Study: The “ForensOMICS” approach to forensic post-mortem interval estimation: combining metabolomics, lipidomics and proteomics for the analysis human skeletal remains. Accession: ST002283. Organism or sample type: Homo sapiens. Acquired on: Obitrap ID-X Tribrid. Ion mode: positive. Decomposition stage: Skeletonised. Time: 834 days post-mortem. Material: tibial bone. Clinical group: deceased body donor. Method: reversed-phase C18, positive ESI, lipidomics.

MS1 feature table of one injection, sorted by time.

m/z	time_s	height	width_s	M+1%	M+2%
673.494	616	4.3e5	6	-	-
733.551	616	4.2e5	6	-	-
554.463	616	3.9e5	3	-	-
919.735	616	3.8e5	11	61	-
645.561	616	3.6e5	7	-	-
861.736	616	3.6e5	16	-	-
436.400	616	3.4e5	8	-	-
612.761	616	2.9e5	7	-	-
480.427	616	2.6e5	20	-	-
1141.822	616	2.6e5	22	-	-
480.390	616	2.5e5	14	-	-
506.393	616	2.5e5	21	-	-
443.337	616	2.4e5	11	-	-
891.704	616	2.4e5	13	-	-
423.388	616	2.3e5	10	-	-
549.063	617	4.2e5	7	-	-
593.089	617	3.3e5	10	-	-
483.879	617	3.1e5	10	-	-
637.115	617	2.8e5	9	-	-
764.674	617	2.4e5	4	-	-
685.555	617	2.3e5	8	-	-
524.453	617	2.3e5	21	-	-
383.332	618	6.9e5	5	33	-
860.733	618	5.5e5	16	-	-
812.801	619	1.0e6	7	74	19
886.749	619	8.8e5	13	66	-
562.535	619	6.0e5	6	54	-
924.743	619	3.6e5	6	49	-
870.725	619	2.9e5	15	59	-
841.708	621	6.2e5	4	72	33
554.541	621	5.4e5	4	40	-
752.612	621	5.0e5	5	50	-
810.754	621	4.0e5	5	42	-
724.623	621	3.8e5	5	-	-
838.816	621	2.8e5	10	-	-
782.723	621	2.6e5	5	-	-
684.628	622	4.6e5	6	53	-
723.619	622	4.5e5	6	-	-
940.796	623	7.8e5	13	-	-
796.651	623	4.9e5	4	67	-
720.687	623	3.7e5	7	41	-
690.677	623	2.7e5	3	-	-
594.947	623	2.6e5	14	-	-
912.765	623	7.6e5	6	58	-
639.648	623	3.7e5	7	-	-
1009.743	623	2.7e5	11	-	-
665.797	623	2.3e5	7	-	-
536.404	623	2.3e5	15	-	-
698.642	624	4.0e5	4	-	-
373.369	625	9.4e5	5	30	-
658.650	625	4.7e5	6	56	-
941.798	625	4.5e5	14	-	-
686.702	625	3.8e5	5	43	-
894.802	625	3.1e5	10	-	-
838.748	625	3.0e5	12	-	-
866.776	625	6.2e5	7	-	-
668.656	625	5.3e5	5	-	-
869.722	625	5.1e5	19	-	-
672.579	625	4.8e5	7	-	-
737.573	625	3.0e5	3	-	-
800.800	625	2.8e5	3	-	-
524.416	625	2.5e5	13	-	-
668.984	625	2.4e5	14	-	-
704.653	625	2.4e5	3	-	-
711.569	626	5.0e5	8	56	-
743.633	627	2.9e5	4	-	-
758.668	628	4.5e5	6	51	-
671.577	628	1.1e6	6	-	-
706.614	628	9.3e5	7	57	-
1168.851	628	5.5e5	11	-	-
432.281	628	4.3e5	5	-	-
684.618	628	3.6e5	7	-	-
694.683	628	3.5e5	4	-	-
680.656	628	3.3e5	3	-	-
688.602	628	3.2e5	3	-	-
771.596	628	3.2e5	4	-	-
1053.770	628	3.0e5	11	-	-
1141.822	628	2.9e5	7	-	-
887.610	628	2.8e5	11	73	-
648.630	628	2.7e5	6	-	-
787.696	628	2.7e5	4	-	-
830.726	628	2.5e5	7	-	-
709.718	628	2.2e5	3	-	-
772.685	629	3.6e5	4	57	-
902.628	629	3.1e5	8	-	-
723.734	629	2.6e5	4	-	-
837.736	629	2.4e5	14	-	-
578.079	629	6.3e5	18	-	-
961.826	629	2.3e5	14	-	-
736.650	630	4.2e5	11	-	-
616.490	630	3.3e5	16	-	-
665.797	630	3.2e5	2	-	-
840.727	630	2.3e5	4	-	-
703.541	630	9.0e5	16	42	-
855.744	630	6.6e5	7	66	28
798.754	630	5.3e5	5	54	-
753.692	630	4.2e5	6	64	-
725.664	630	4.2e5	7	-	-
804.832	630	3.6e5	5	53	-
738.673	630	2.8e5	5	62	-
882.763	630	2.8e5	11	-	-
946.154	630	2.7e5	5	-	-
863.752	631	6.8e5	14	-	-
685.734	631	3.9e5	3	-	-
724.660	633	8.7e5	6	-	-
713.654	633	8.1e5	6	-	-
371.359	633	4.8e5	7	-	-
862.749	634	1.0e6	14	-	-
921.751	634	6.9e5	14	-	-
1082.325	634	5.3e5	4	95	90
836.733	634	4.8e5	9	-	-
881.759	634	4.0e5	10	-	-
812.655	634	3.9e5	4	56	-
666.610	634	3.8e5	7	-	-
696.593	634	3.1e5	4	-	-
534.388	634	2.9e5	18	-	-
764.676	634	2.5e5	9	67	-
754.780	634	2.7e5	5	60	-
723.645	634	2.4e5	10	-	-
922.755	635	4.2e5	13	-	-
895.736	636	9.4e5	10	51	-
724.770	636	2.6e5	5	56	-
762.661	636	2.5e5	10	-	-
711.748	636	2.3e5	5	-	-
578.532	636	2.6e5	6	-	-
766.817	636	2.2e5	11	-	-
871.739	638	5.2e5	19	64	-
707.607	638	4.3e5	6	-	-
722.645	638	3.6e5	7	-	-
536.404	638	2.5e5	18	-	-
785.612	638	2.5e5	5	-	-
704.692	638	2.8e5	6	50	-
549.063	639	3.4e5	6	-	-
674.642	639	5.6e5	4	45	-
736.660	640	5.9e5	8	-	-
840.686	641	1.1e6	4	75	18
368.332	641	8.1e5	5	30	-
366.316	641	2.4e5	5	-	-
718.669	641	2.3e5	4	57	-
726.697	642	1.0e6	5	51	13
824.682	642	7.2e5	5	72	20
799.606	642	6.7e5	4	55	-
737.663	642	3.0e5	10	-	-
813.621	642	2.9e5	4	72	-
962.837	642	2.4e5	11	-	-
869.738	642	7.7e5	4	70	-
694.671	642	3.0e5	5	-	-
646.650	644	5.4e5	6	44	-
686.643	644	5.3e5	11	47	49
756.687	644	3.8e5	5	56	-
908.790	644	2.2e5	13	-	-
893.720	645	4.8e5	12	63	-
919.735	647	4.4e5	6	76	-
840.832	647	1.1e6	5	72	20
554.463	647	3.3e5	6	-	-
904.796	647	2.8e5	11	-	-
627.102	647	2.8e5	16	-	-
699.749	647	2.2e5	4	-	-
808.606	648	3.2e5	3	62	-
850.698	649	2.9e5	3	-	-
793.728	649	2.6e5	6	-	-
815.708	649	2.5e5	4	68	-
822.694	650	2.5e5	6	75	-
708.629	652	7.6e5	4	62	-
1157.345	652	6.6e5	4	75	63
1156.344	652	5.4e5	4	-	-
869.738	652	4.9e5	6	-	-
663.571	652	4.8e5	6	49	-
824.682	652	4.1e5	5	60	-
690.997	652	2.9e5	4	-	-
776.625	652	2.4e5	4	-	-
369.353	652	1.0e6	7	30	-
649.592	652	7.4e5	4	42	-
884.774	652	6.2e5	7	52	-
689.584	652	6.2e5	5	55	-
864.801	652	5.8e5	9	55	-
836.770	652	5.2e5	13	65	-
924.770	652	4.9e5	9	-	-
684.627	652	3.8e5	5	-	-
923.638	652	3.0e5	4	63	-
519.712	652	2.5e5	4	-	-
607.764	653	3.2e5	10	-	-
534.504	653	3.0e5	4	-	-
867.783	653	2.8e5	13	-	-
754.729	653	2.3e5	3	-	-
666.467	653	2.3e5	20	-	-
897.752	653	1.1e6	13	53	-
857.759	653	3.2e5	5	62	-
554.060	653	3.2e5	5	88	-
883.774	653	3.0e5	7	-	-
636.446	653	2.9e5	17	-	-
665.587	654	6.3e5	7	59	-
578.414	654	3.5e5	8	-	-
667.680	654	2.3e5	4	-	-
923.767	655	9.7e5	8	-	-
682.614	655	9.2e5	7	38	-
813.804	655	5.8e5	7	-	-
710.703	655	5.4e5	6	50	-
666.676	655	4.9e5	6	-	-
862.786	655	4.8e5	9	66	-
888.111	655	4.0e5	2	-	-
883.707	655	3.9e5	5	60	-
524.375	655	3.9e5	16	-	-
687.569	655	3.3e5	7	-	-
509.699	655	2.9e5	37	-	-
972.858	655	2.3e5	17	-	-
896.790	658	1.1e6	3	56	-
806.848	658	1.1e6	8	66	21
812.801	658	9.5e5	6	-	-
868.759	658	8.3e5	4	64	-
688.624	658	8.2e5	3	39	-
636.666	658	3.2e5	5	-	-
873.715	658	2.7e5	4	-	-
743.616	658	2.6e5	4	-	-
624.957	658	2.6e5	15	-	-
968.167	658	2.5e5	15	-	-
934.841	658	2.3e5	10	-	-
660.666	659	5.4e5	6	67	-
922.807	659	5.3e5	3	54	-
700.658	659	3.9e5	6	46	-
894.772	659	3.0e5	5	-	-
895.777	659	3.0e5	5	-	-
642.479	659	3.0e5	5	-	-
948.783	659	2.5e5	11	72	-
769.632	659	2.4e5	9	-	-
752.801	662	6.2e5	7	61	-
921.752	662	4.4e5	17	-	-
713.765	662	4.1e5	6	67	-
790.692	662	1.1e6	12	61	-
818.722	662	9.5e5	10	52	-
778.816	662	3.9e5	9	72	-
869.720	662	2.7e5	8	74	-
797.645	662	2.4e5	6	68	-
838.748	662	2.3e5	4	84	-
884.709	663	3.2e5	5	-	-
877.665	663	2.5e5	13	-	-
666.132	663	2.4e5	11	-	-
883.707	663	3.5e5	5	-	-
739.780	664	2.6e5	7	-	-
895.736	665	5.3e5	18	-	-
666.676	665	3.5e5	4	56	-
844.738	666	9.5e5	8	58	-
554.463	667	3.0e5	12	-	-
524.709	667	2.9e5	16	-	-
750.734	667	2.4e5	5	55	-
510.437	668	5.4e5	16	-	-
827.600	668	4.3e5	8	65	-
732.723	668	2.8e5	5	56	-
768.744	668	2.7e5	4	-	-
716.690	668	2.9e5	5	-	-
368.332	668	2.5e5	3	-	-
714.676	669	6.9e5	8	-	-
852.713	670	3.0e5	4	48	-
724.718	671	8.8e5	5	49	-
680.692	671	8.4e5	5	53	-
842.723	671	6.9e5	9	-	-
898.785	671	5.9e5	7	60	26
752.676	671	3.5e5	9	52	-
780.706	671	3.2e5	14	-	-
756.701	671	2.9e5	7	66	-
754.729	671	2.3e5	3	-	-
794.847	671	2.3e5	9	-	-
870.753	671	5.2e5	17	66	25
734.645	671	2.2e5	4	-	-
686.644	672	3.0e5	7	65	-
868.738	672	4.2e5	11	-	-
794.590	673	2.6e5	6	55	-
715.679	674	3.7e5	8	-	-
500.520	674	3.1e5	4	-	-
842.847	675	9.8e5	5	74	23
369.352	675	6.9e5	6	32	-
778.692	675	3.9e5	11	-	-
806.722	675	3.3e5	5	49	-
709.625	675	2.4e5	3	-	-
665.587	675	2.3e5	5	-	-
768.575	675	8.1e5	5	46	-
894.754	675	4.1e5	6	77	-
848.778	675	2.8e5	10	-	-
821.759	676	1.1e6	6	63	24
687.569	676	5.6e5	5	51	20
843.739	676	1.1e6	5	-	-
1165.067	676	6.5e5	6	73	24
1193.098	676	2.7e5	4	93	-
869.753	677	4.9e5	10	-	-
896.762	677	3.8e5	13	-	-
778.532	678	4.3e5	4	45	-
806.561	678	3.4e5	5	62	-
847.774	678	4.4e5	9	-	-
924.783	678	4.2e5	10	62	30
806.700	679	6.0e5	4	63	-
881.721	679	4.4e5	5	45	-
679.593	679	3.5e5	6	-	-
694.707	679	4.9e5	7	41	-
829.775	679	3.1e5	4	-	-
680.597	679	2.5e5	6	-	-
950.800	681	5.7e5	9	71	25
890.817	681	5.0e5	8	62	-
616.582	681	4.6e5	12	-	-
948.786	681	4.5e5	7	68	-
976.817	681	3.9e5	6	74	-
804.707	681	3.1e5	9	46	-
776.749	681	2.8e5	4	-	-
922.773	682	8.0e5	11	64	-
810.734	682	5.7e5	6	58	21
828.744	682	5.3e5	5	51	-
861.671	682	5.3e5	5	41	-
918.849	682	3.6e5	3	51	-
949.862	682	3.5e5	5	-	-
782.760	682	2.6e5	5	-	-
392.375	682	2.6e5	4	-	-
757.036	682	2.3e5	5	-	-
779.695	682	2.3e5	6	-	-
716.692	684	4.2e5	6	58	-
808.863	684	1.1e6	5	51	17
548.728	684	7.1e5	5	-	-
829.707	684	6.3e5	5	71	19
533.718	684	6.2e5	7	-	-
671.634	684	6.0e5	5	-	-
841.835	684	5.0e5	7	-	-
774.697	684	4.9e5	3	56	-
738.734	684	4.6e5	3	55	-
757.670	684	4.4e5	6	60	-
1141.822	684	3.3e5	5	-	-
852.755	684	3.0e5	6	50	-
777.577	684	2.9e5	10	-	-
835.882	684	2.3e5	7	-	-
908.749	685	5.5e5	6	78	35
880.717	686	9.6e5	5	66	19
840.832	687	6.9e5	8	-	-
771.647	687	5.3e5	7	47	-
752.749	688	5.4e5	6	53	-
866.780	689	4.4e5	6	60	-
706.707	689	4.1e5	6	47	-
429.410	689	3.1e5	4	38	-
714.676	689	2.6e5	4	53	-
506.394	689	2.3e5	7	-	-
797.663	690	9.5e5	7	45	21
897.752	690	6.0e5	5	51	33
597.751	690	3.5e5	7	-	-
834.879	690	2.7e5	8	-	-
794.645	690	4.9e5	4	72	-
741.796	690	3.4e5	4	39	-
806.848	691	4.7e5	8	-	-
839.652	691	2.9e5	7	46	-
665.797	692	2.3e5	31	-	-
850.697	693	4.6e5	10	-	-
771.686	694	5.4e5	4	58	-
849.694	695	8.7e5	9	-	-
810.843	695	8.4e5	6	76	22
879.612	695	6.8e5	8	-	-
1081.802	695	4.2e5	19	48	-
788.713	695	4.0e5	7	54	-
612.761	695	3.1e5	3	60	-
444.333	695	2.2e5	17	-	-
369.353	695	4.1e5	6	28	-
689.584	695	2.4e5	5	-	-
684.629	696	1.0e6	6	43	13
622.440	696	3.8e5	7	-	-
755.696	696	2.6e5	11	-	-
624.957	696	2.5e5	12	-	-
509.699	696	2.3e5	10	87	-
901.725	698	8.2e5	7	61	26
513.889	698	6.7e5	7	-	-
924.140	698	4.5e5	14	-	-
979.837	698	4.2e5	3	-	-
539.385	698	3.2e5	6	-	-
519.712	698	2.3e5	7	-	-
875.710	699	8.0e5	10	64	28
708.723	699	6.3e5	5	39	-
752.749	699	5.5e5	7	53	-
882.734	699	3.3e5	7	-	-
920.770	700	2.8e5	7	-	-
675.663	701	6.0e5	4	55	-
588.551	701	3.1e5	7	-	-
627.437	701	2.3e5	22	-	-
808.737	702	9.6e5	9	52	16
754.692	702	4.3e5	11	-	-
948.799	702	2.4e5	5	78	-
367.337	703	3.3e5	4	-	-
670.708	703	2.8e5	6	-	-
921.773	703	2.5e5	5	-	-
465.378	703	2.5e5	62	-	-
875.805	703	2.4e5	4	56	-
834.753	703	1.1e6	10	57	-
866.817	703	7.1e5	5	50	-
562.535	703	6.2e5	4	48	-
1169.853	703	4.7e5	3	-	-
870.879	703	2.4e5	3	80	-
860.768	704	8.7e5	11	61	-
952.816	706	1.1e6	6	52	-
978.833	706	6.6e5	7	-	-
705.583	706	3.1e5	7	-	-
929.741	706	2.4e5	6	-	-
882.733	707	6.1e5	5	69	-
796.606	707	4.7e5	5	63	-
910.764	708	4.2e5	5	56	-
684.630	708	4.6e5	5	56	-
712.661	708	4.3e5	5	-	-
686.644	708	4.1e5	5	64	-
858.754	709	1.1e6	8	56	-
